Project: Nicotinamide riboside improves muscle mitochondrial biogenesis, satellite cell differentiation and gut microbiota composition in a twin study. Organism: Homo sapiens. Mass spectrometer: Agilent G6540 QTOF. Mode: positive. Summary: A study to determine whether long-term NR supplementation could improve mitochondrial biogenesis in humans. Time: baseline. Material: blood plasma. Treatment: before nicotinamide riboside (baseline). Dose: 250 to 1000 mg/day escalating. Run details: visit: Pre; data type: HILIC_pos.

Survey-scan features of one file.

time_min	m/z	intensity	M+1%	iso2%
0.41	1194.820	3.3e4	73	36
0.42	515.414	1.2e6	33	9
0.42	663.456	1.1e6	43	10
0.42	532.441	1.1e6	33	9
0.42	604.461	5.5e4	37	11
0.42	936.750	2.7e4	61	30
0.42	962.765	1.9e4	71	51
0.42	329.215	1.9e4	24	-
0.42	559.451	1.8e4	-	-
0.42	906.774	1.7e4	56	-
0.42	904.760	1.5e4	61	-
0.42	934.735	1.3e4	69	-
0.42	707.493	1.2e4	-	-
0.42	932.789	1.1e4	64	-
0.42	920.753	1.1e4	61	43
0.42	918.739	1.0e4	-	-
0.42	604.384	1.0e4	-	-
0.42	878.741	9.8e3	78	-
0.42	946.768	9.0e3	63	-
0.42	960.749	8.7e3	75	-
0.42	680.595	8.3e3	54	-
0.42	944.754	7.6e3	67	-
0.42	908.718	6.8e3	86	-
0.42	930.773	6.6e3	-	-
0.42	992.739	6.2e3	77	47
0.42	867.706	6.2e3	-	-
0.42	893.725	5.9e3	-	-
0.42	853.725	5.8e3	-	-
0.42	974.732	5.8e3	-	-
0.42	869.722	5.3e3	-	-
0.42	986.763	5.2e3	-	-
0.42	907.704	4.9e3	-	-
0.42	933.720	4.7e3	-	-
0.42	988.774	4.7e3	78	-
0.42	958.730	4.6e3	-	-
0.42	871.735	4.5e3	-	-
0.42	916.724	3.9e3	-	-
0.42	967.726	3.7e3	76	-
0.42	891.708	3.7e3	-	-
0.43	369.353	4.0e5	27	4
0.43	367.336	6.9e4	24	-
0.43	531.409	4.7e4	-	-
0.43	617.514	3.9e4	37	-
0.43	754.599	3.5e4	50	19
0.43	537.396	3.3e4	33	-
0.43	615.499	3.2e4	42	-
0.43	738.603	2.5e4	55	-
0.43	669.558	2.0e4	52	21
0.43	637.306	1.8e4	-	-
0.43	591.497	1.7e4	-	-
0.43	654.333	1.6e4	-	-
0.43	685.554	1.6e4	56	-
0.43	668.546	1.6e4	-	-
0.43	553.370	1.6e4	-	-
0.43	621.312	1.5e4	-	-
0.43	752.583	1.4e4	60	-
0.43	552.432	1.3e4	-	-
0.43	613.482	1.3e4	62	-
0.43	633.509	1.3e4	49	-
0.43	714.602	1.2e4	46	-
0.43	730.597	1.1e4	49	-
0.43	712.587	1.1e4	61	-
0.43	703.565	1.0e4	59	-
0.43	728.582	9.2e3	51	-
0.43	667.541	8.6e3	-	-
0.43	976.744	8.5e3	59	-
0.43	677.549	8.3e3	-	-
0.43	631.491	8.0e3	-	-
0.43	659.536	8.0e3	46	-
0.43	647.464	8.0e3	-	-
0.43	643.535	7.8e3	-	-
0.43	642.526	7.7e3	-	-
0.43	687.567	7.7e3	-	-
0.43	647.575	7.5e3	-	-
0.43	698.607	7.4e3	-	-
0.43	639.499	6.3e3	-	-
0.43	1002.760	6.3e3	58	63
0.43	666.525	5.8e3	-	-
0.43	645.556	5.6e3	-	-
0.43	641.514	5.6e3	-	-
0.43	950.729	5.4e3	89	-
0.43	675.533	5.2e3	-	-
0.43	778.597	5.2e3	-	-
0.43	291.196	5.1e3	-	-
0.43	661.553	4.8e3	-	-
0.43	475.299	4.3e3	-	-
0.43	801.562	4.1e3	-	-
0.43	391.285	4.0e3	-	-
0.43	931.701	3.7e3	-	-
0.43	1020.768	3.6e3	-	-
0.44	325.217	1.3e5	24	-
0.44	429.373	6.1e4	-	-
0.44	430.378	3.6e4	30	-
0.44	431.179	3.5e4	29	-
0.44	399.251	2.7e4	-	-
0.44	719.561	2.4e4	-	-
0.44	770.593	2.2e4	46	21
0.44	383.331	1.7e4	29	-
0.44	768.579	1.6e4	62	-
0.44	683.537	1.4e4	-	-
0.44	717.545	1.3e4	52	-
0.44	445.368	1.3e4	-	-
0.44	551.425	1.2e4	-	-
0.44	385.346	1.2e4	27	-
0.44	742.401	1.1e4	-	-
0.44	699.534	1.1e4	62	-
0.44	701.550	1.1e4	60	-
0.44	784.576	1.1e4	53	-
0.44	629.479	1.0e4	47	-
0.44	684.542	1.0e4	-	-
0.44	786.589	1.0e4	58	-
0.44	735.556	9.5e3	-	-
0.44	794.596	7.8e3	-	-
0.44	682.524	7.0e3	-	-
0.44	715.528	6.0e3	-	-
0.44	725.549	5.9e3	-	-
0.44	810.592	5.8e3	-	-
0.44	637.484	5.6e3	-	-
0.44	744.574	5.2e3	-	-
0.44	743.561	5.1e3	-	-
0.44	461.362	5.1e3	-	-
0.44	759.555	5.0e3	73	-
0.44	779.599	4.6e3	-	-
0.44	741.546	4.2e3	-	-
0.44	567.419	4.2e3	-	-
0.44	721.576	4.2e3	-	-
0.44	731.527	4.0e3	-	-
0.44	732.536	3.9e3	-	-
0.44	751.556	3.9e3	-	-
0.44	691.528	3.6e3	-	-
0.44	658.513	3.6e3	-	-
0.45	301.217	8.8e5	21	-
0.45	585.271	2.0e5	-	-
0.45	338.342	1.8e5	23	-
0.45	640.319	1.3e5	33	8
0.45	299.201	1.1e5	21	-
0.45	319.227	8.2e4	21	-
0.45	317.211	7.6e4	23	-
0.45	622.308	5.3e4	31	15
0.45	363.264	4.6e4	25	-
0.45	177.055	4.4e4	-	-
0.45	303.230	4.4e4	22	-
0.45	223.097	3.9e4	12	-
0.45	336.253	3.7e4	-	-
0.45	334.237	2.7e4	-	-
0.45	283.206	2.6e4	-	-
0.45	335.223	2.4e4	-	-
0.45	228.196	2.3e4	-	-
0.45	179.107	2.3e4	-	-
0.45	299.140	1.9e4	-	-
0.45	577.483	1.8e4	-	-
0.45	714.370	1.5e4	-	-
0.45	149.023	1.5e4	-	-
0.45	321.242	1.5e4	-	-
0.45	575.466	1.4e4	46	-
0.45	327.231	1.2e4	-	-
0.45	464.213	1.2e4	-	-
0.45	377.279	1.2e4	-	-
0.45	336.324	1.1e4	-	-
0.45	401.341	1.0e4	-	-
0.45	244.191	9.6e3	-	-
0.45	281.248	8.5e3	-	-
0.45	386.219	8.2e3	-	-
0.45	167.107	7.8e3	-	-
0.45	593.480	7.5e3	-	-
0.45	365.321	7.3e3	-	-
0.45	450.234	6.8e3	-	-
0.45	153.127	6.7e3	-	-
0.45	733.541	6.7e3	70	-
0.45	235.169	6.6e3	-	-
0.45	415.321	6.4e3	-	-
0.45	121.101	6.2e3	-	-
0.45	177.090	6.2e3	-	-
0.45	694.330	5.8e3	-	-
0.45	173.132	5.6e3	-	-
0.45	281.190	5.6e3	-	-
0.45	217.159	5.5e3	-	-
0.45	117.070	5.4e3	-	-
0.45	352.321	5.1e3	-	-
0.45	463.378	5.1e3	-	-
0.45	185.096	4.9e3	-	-
0.45	119.085	4.8e3	-	-
0.45	231.138	4.2e3	-	-
0.45	129.069	4.1e3	-	-
0.45	587.450	3.8e3	-	-
0.45	149.132	3.8e3	-	-
0.45	199.112	3.7e3	-	-
0.45	187.148	3.6e3	-	-
0.45	143.085	3.6e3	-	-
0.46	568.297	2.4e6	27	6
0.46	320.171	1.0e5	15	-
0.46	341.211	8.8e4	25	-
0.46	295.227	8.1e4	13	-
0.46	816.424	6.9e4	42	-
0.46	392.192	6.3e4	21	7
0.46	323.201	5.8e4	31	-
0.46	584.264	4.3e4	-	-
0.46	352.248	3.6e4	24	-
0.46	286.144	2.7e4	-	-
0.46	376.248	2.6e4	-	-
0.46	392.242	2.4e4	35	-
0.46	403.260	2.1e4	31	-
0.46	277.217	1.9e4	-	-
0.46	343.226	1.9e4	27	-
0.46	279.232	1.8e4	-	-
0.46	394.352	1.6e4	30	-
0.46	438.379	1.6e4	26	-
0.46	379.260	1.5e4	27	-
0.46	424.363	1.4e4	-	-
0.46	350.326	1.3e4	-	-
0.46	380.337	1.2e4	-	-
0.46	595.493	1.0e4	-	-
0.46	556.296	8.1e3	-	-
0.46	203.107	6.3e3	-	-
0.46	496.420	6.2e3	-	-
0.46	345.242	5.8e3	-	-
0.46	521.420	5.6e3	-	-
0.46	99.044	5.5e3	-	-
0.46	377.325	5.2e3	-	-
0.46	430.243	5.0e3	-	-
0.46	273.185	4.5e3	-	-
0.46	293.210	4.4e3	-	-
0.46	275.200	4.3e3	-	-
0.47	315.196	4.0e4	22	-
0.47	368.243	3.6e4	30	-
0.47	315.134	2.5e4	-	-
0.47	198.185	2.3e4	-	-
0.47	239.128	1.7e4	-	-
0.47	297.184	1.6e4	-	-
0.47	468.389	1.4e4	-	-
0.47	512.415	1.2e4	30	-
0.47	482.405	1.2e4	-	-
0.47	163.075	1.2e4	-	-
0.47	413.306	1.2e4	-	-
0.47	419.253	1.1e4	32	-
0.47	183.078	8.5e3	-	-
0.47	354.263	8.3e3	-	-
0.47	350.230	8.2e3	-	-
0.47	366.228	6.4e3	-	-
0.47	698.359	6.4e3	42	-
0.47	309.207	5.3e3	-	-
0.47	411.253	5.3e3	-	-
0.47	158.154	4.9e3	-	-
0.47	313.179	4.3e3	-	-
0.47	297.241	4.2e3	-	-
0.47	540.446	4.0e3	-	-
0.47	584.471	3.9e3	-	-
0.47	221.118	3.8e3	-	-
0.47	557.452	3.7e3	-	-
0.47	330.263	3.6e3	-	-
0.48	387.193	1.0e5	21	9
0.48	333.206	3.8e4	22	-
0.48	408.238	2.0e4	23	-
0.48	431.231	1.8e4	-	-
0.48	636.358	1.3e4	-	-
0.48	395.257	1.3e4	-	-
0.48	384.238	1.0e4	-	-
0.48	200.164	9.4e3	-	-
0.48	556.441	7.2e3	20	-
0.48	431.315	6.7e3	-	-
0.48	508.311	6.5e3	-	-
0.48	435.249	6.0e3	-	-
0.48	716.404	5.9e3	-	-
0.48	372.273	5.5e3	-	-
0.48	600.468	5.0e3	-	-
0.48	760.431	4.8e3	-	-
0.48	109.101	4.6e3	-	-
0.48	385.240	4.5e3	-	-
0.48	382.221	4.0e3	-	-
0.49	207.159	1.1e5	-	-
0.49	359.221	3.8e4	25	-
0.49	471.347	2.8e4	34	-
0.49	394.258	2.5e4	-	-
0.49	224.186	1.8e4	-	-
0.49	338.181	1.1e4	-	-
0.49	337.238	6.9e3	-	-
0.49	421.269	5.8e3	-	-
0.49	371.185	5.4e3	-	-
0.49	406.217	3.7e3	-	-
0.50	514.286	7.8e4	24	7
0.50	348.192	5.4e4	-	-
0.50	655.316	2.3e4	40	9
0.50	182.057	2.0e4	-	-
0.50	370.258	1.8e4	27	-
0.50	349.200	1.7e4	20	-
0.50	355.190	1.3e4	27	-
0.50	436.254	1.3e4	-	-
0.50	165.031	1.1e4	-	-
0.50	424.233	8.7e3	36	-
0.50	313.237	8.5e3	-	-
0.50	564.301	8.1e3	-	-
0.50	762.411	7.7e3	-	-
0.50	397.270	4.9e3	-	-
0.50	583.255	4.7e3	-	-
0.51	266.160	3.9e4	17	-
0.51	249.134	3.9e4	11	-
0.51	373.201	3.1e4	25	-
0.51	287.149	9.0e3	-	-
0.51	251.185	8.6e3	-	-
0.51	367.212	4.1e3	-	-
0.51	322.185	3.8e3	-	-
0.51	337.180	3.6e3	-	-
0.52	547.219	1.4e4	35	-
0.52	153.128	7.2e3	-	-
0.52	426.248	6.1e3	33	-
0.53	357.206	4.5e4	21	-
0.53	375.216	1.5e4	-	-
0.53	410.253	1.4e4	-	-
0.53	386.254	1.3e4	24	-
0.53	244.191	1.0e4	-	-
0.53	284.331	5.5e3	-	-
0.54	195.088	8.1e4	9	-
0.54	339.195	1.7e4	26	-
0.54	437.264	8.8e3	28	-
0.54	364.194	7.6e3	-	-
0.54	193.143	6.2e3	-	-
0.54	289.119	5.1e3	-	-
0.54	396.224	4.7e3	-	-
0.54	415.206	3.6e3	-	-
0.55	198.053	2.5e4	-	-
0.55	181.026	1.7e4	-	-
0.55	363.217	1.6e4	-	-
0.55	197.128	6.6e3	-	-
0.55	391.210	6.0e3	-	-
0.55	225.064	5.6e3	-	-
0.55	256.191	4.8e3	-	-
0.55	442.243	3.7e3	32	-
0.56	137.071	6.2e3	-	-
0.56	230.248	6.2e3	-	-
0.57	297.185	6.7e3	-	-
0.57	235.169	6.5e3	-	-
0.58	114.091	3.1e6	6	-
0.58	227.176	3.6e5	-	-
0.58	351.217	3.8e4	22	6
0.58	79.054	6.5e3	-	-
0.58	69.070	5.9e3	-	-
0.58	96.081	4.9e3	-	-
0.58	442.160	4.6e3	-	-
0.59	220.147	5.8e3	-	-
0.59	210.222	5.4e3	-	-
0.59	776.538	4.1e3	56	-
0.60	583.255	6.7e4	37	-
0.60	582.247	5.3e3	-	-
0.60	251.131	4.3e3	-	-
0.63	284.170	1.0e4	-	-
0.63	267.144	9.1e3	-	-
0.63	402.358	3.9e3	-	-
0.64	333.144	1.5e4	16	-
0.64	460.275	1.4e4	-	-
0.64	665.245	9.4e3	44	13
0.64	429.372	6.8e3	-	-
0.64	144.174	6.4e3	-	-
0.64	144.102	4.6e3	-	-
0.65	585.266	9.0e3	35	-
0.65	166.159	8.0e3	-	-
0.65	184.206	3.9e3	-	-
0.66	100.075	1.4e5	5	-
0.66	850.666	1.6e4	48	-
0.66	854.568	1.1e4	54	-
0.66	228.232	1.0e4	-	-
0.66	876.682	8.8e3	47	-
0.66	874.667	6.8e3	-	-
0.66	878.698	6.6e3	55	-
0.66	847.641	5.7e3	-	-
0.67	834.603	5.4e5	52	-
0.67	794.608	4.8e5	48	-
0.67	766.577	2.9e5	44	-
0.67	792.592	2.2e5	48	-
0.67	832.587	1.4e5	48	-
0.67	818.607	9.2e4	45	-
0.67	130.159	5.5e4	-	-
0.67	830.571	3.8e4	52	-
0.67	765.563	1.2e4	-	-
0.67	862.630	8.3e3	47	-
0.67	894.601	7.0e3	73	-
0.67	864.645	4.5e3	52	-
0.68	806.573	1.7e6	49	-
0.68	808.587	1.1e6	41	-
0.68	810.603	9.8e5	45	-
0.68	768.592	2.8e5	44	-
0.68	742.577	8.4e4	42	-
0.68	1592.159	6.4e4	76	-
0.68	181.072	9.4e3	11	-
0.69	786.603	1.9e6	45	-
0.69	784.587	1.5e6	44	-
0.69	782.572	1.4e6	47	-
0.69	1544.167	1.8e5	-	-
0.69	1543.155	1.2e5	-	-
0.69	1541.140	8.0e4	-	-
0.69	1564.129	5.3e4	94	-
0.69	426.359	1.7e4	31	-
0.69	718.573	8.5e3	48	-
0.69	716.560	4.5e3	-	-
0.70	758.573	4.3e6	46	-
0.70	760.587	2.2e6	39	10
0.70	732.557	2.2e5	41	24
0.70	1516.140	1.6e5	94	-
0.70	826.596	1.1e5	45	-
0.70	828.609	6.2e4	39	-
0.70	730.541	5.7e4	44	-
